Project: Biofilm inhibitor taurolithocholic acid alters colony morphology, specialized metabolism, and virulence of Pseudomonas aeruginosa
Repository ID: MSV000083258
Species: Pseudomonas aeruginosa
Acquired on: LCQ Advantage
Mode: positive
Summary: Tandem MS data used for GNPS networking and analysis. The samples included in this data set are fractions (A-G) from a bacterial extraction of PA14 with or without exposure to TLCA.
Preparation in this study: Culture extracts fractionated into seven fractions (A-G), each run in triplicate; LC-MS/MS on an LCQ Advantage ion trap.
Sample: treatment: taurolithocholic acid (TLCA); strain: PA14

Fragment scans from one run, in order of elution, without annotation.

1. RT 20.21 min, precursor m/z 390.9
149.0 : 999; 278.7 : 701; 166.7 : 540; 260.5 : 155; 180.6 : 62; 163.0 : 31; 112.6 : 30; 258.9 : 22

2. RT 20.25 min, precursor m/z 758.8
298.6 : 999; 428.8 : 542; 281.0 : 350; 358.6 : 272; 502.7 : 264; 459.0 : 160; 268.9 : 148; 312.5 : 144; 414.8 : 143; 296.3 : 136; 588.1 : 135; 267.0 : 116; 341.9 : 107; 534.5 : 106; 662.2 : 97; 282.4 : 95; 445.0 : 91; 489.0 : 85; 371.9 : 81; 694.9 : 72; 387.7 : 61; 430.2 : 56

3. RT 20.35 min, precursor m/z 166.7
149.0 : 999; 120.0 : 268; 121.2 : 139; 162.9 : 130; 134.6 : 97; 133.5 : 45; 166.8 : 42; 135.3 : 29; 149.9 : 27

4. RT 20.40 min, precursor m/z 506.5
449.7 : 999; 389.4 : 952; 382.6 : 867; 364.5 : 573; 473.7 : 545; 396.8 : 503; 279.2 : 360; 403.6 : 328; 286.6 : 308; 270.7 : 291; 478.2 : 265; 489.5 : 260; 416.4 : 244; 272.3 : 223; 352.7 : 198; 443.1 : 152; 484.8 : 67; 458.9 : 55

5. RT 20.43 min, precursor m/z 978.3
617.4 : 999; 631.4 : 926; 575.1 : 832; 879.0 : 717; 907.8 : 673; 797.4 : 512; 521.5 : 475; 942.5 : 458; 645.2 : 434; 831.1 : 422; 387.1 : 354; 649.3 : 346; 369.1 : 233; 791.3 : 223; 796.0 : 219; 517.3 : 180; 629.5 : 155; 851.3 : 140; 961.0 : 90

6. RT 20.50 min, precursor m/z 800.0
640.6 : 999; 639.7 : 606; 561.9 : 354; 743.1 : 315; 472.0 : 302; 763.3 : 279; 724.9 : 276; 655.3 : 273; 658.9 : 239; 468.7 : 229; 681.3 : 220; 508.4 : 210; 622.5 : 164; 514.3 : 159; 557.1 : 132; 760.9 : 100; 761.7 : 88; 539.2 : 71; 697.4 : 29

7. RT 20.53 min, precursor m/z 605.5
595.0 : 999; 425.3 : 619; 549.1 : 591; 493.1 : 414; 369.9 : 274; 596.0 : 267; 306.1 : 253; 386.0 : 173; 479.5 : 130; 426.1 : 126; 483.3 : 119; 464.0 : 115; 549.8 : 114; 605.1 : 105; 306.8 : 100; 514.0 : 97; 370.6 : 97; 440.8 : 96; 493.7 : 91; 482.5 : 88; 514.9 : 81; 597.2 : 71

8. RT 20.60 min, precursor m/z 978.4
978.6 : 999; 970.1 : 628; 521.0 : 547; 854.8 : 450; 631.5 : 309; 276.9 : 281; 699.5 : 276; 738.4 : 256; 463.1 : 241; 821.1 : 215; 946.4 : 175; 961.0 : 169; 925.6 : 166; 948.3 : 165; 355.2 : 161; 801.6 : 128; 651.5 : 127; 588.7 : 115; 645.3 : 112; 388.8 : 107; 663.6 : 98; 519.3 : 86

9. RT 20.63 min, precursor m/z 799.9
799.5 : 999; 764.1 : 782; 611.5 : 608; 428.1 : 506; 767.0 : 458; 627.5 : 429; 726.5 : 370; 685.4 : 333; 497.3 : 326; 635.4 : 257; 669.2 : 235; 414.5 : 230; 288.7 : 221; 420.4 : 218; 782.1 : 208; 688.3 : 172; 447.1 : 123; 409.2 : 119; 711.1 : 74; 626.0 : 69; 775.4 : 55

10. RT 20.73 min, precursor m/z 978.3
978.6 : 999; 703.0 : 827; 707.0 : 605; 533.1 : 583; 933.7 : 533; 631.1 : 532; 823.9 : 503; 539.1 : 354; 645.3 : 344; 907.4 : 331; 588.1 : 323; 925.7 : 305; 657.0 : 282; 773.2 : 278; 947.4 : 271; 881.1 : 233; 627.4 : 222; 839.0 : 211; 751.5 : 164; 943.6 : 143; 506.9 : 132; 961.4 : 108

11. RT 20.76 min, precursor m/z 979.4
979.4 : 999; 593.3 : 943; 489.5 : 756; 504.3 : 562; 614.0 : 539; 632.3 : 527; 734.8 : 526; 796.9 : 478; 516.2 : 424; 646.3 : 414; 631.4 : 395; 833.3 : 349; 517.2 : 336; 609.0 : 326; 296.0 : 320; 350.0 : 309; 488.7 : 306; 814.8 : 296; 686.6 : 295; 887.1 : 290; 287.1 : 287; 692.5 : 275

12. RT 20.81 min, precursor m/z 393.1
149.0 : 999; 279.7 : 910; 150.0 : 780; 278.8 : 477; 166.7 : 417; 167.8 : 302; 261.4 : 213; 260.4 : 189; 150.9 : 119; 163.1 : 115; 181.8 : 73; 168.9 : 62; 280.9 : 47; 180.6 : 45; 164.0 : 40; 259.2 : 40; 278.0 : 36; 112.8 : 25
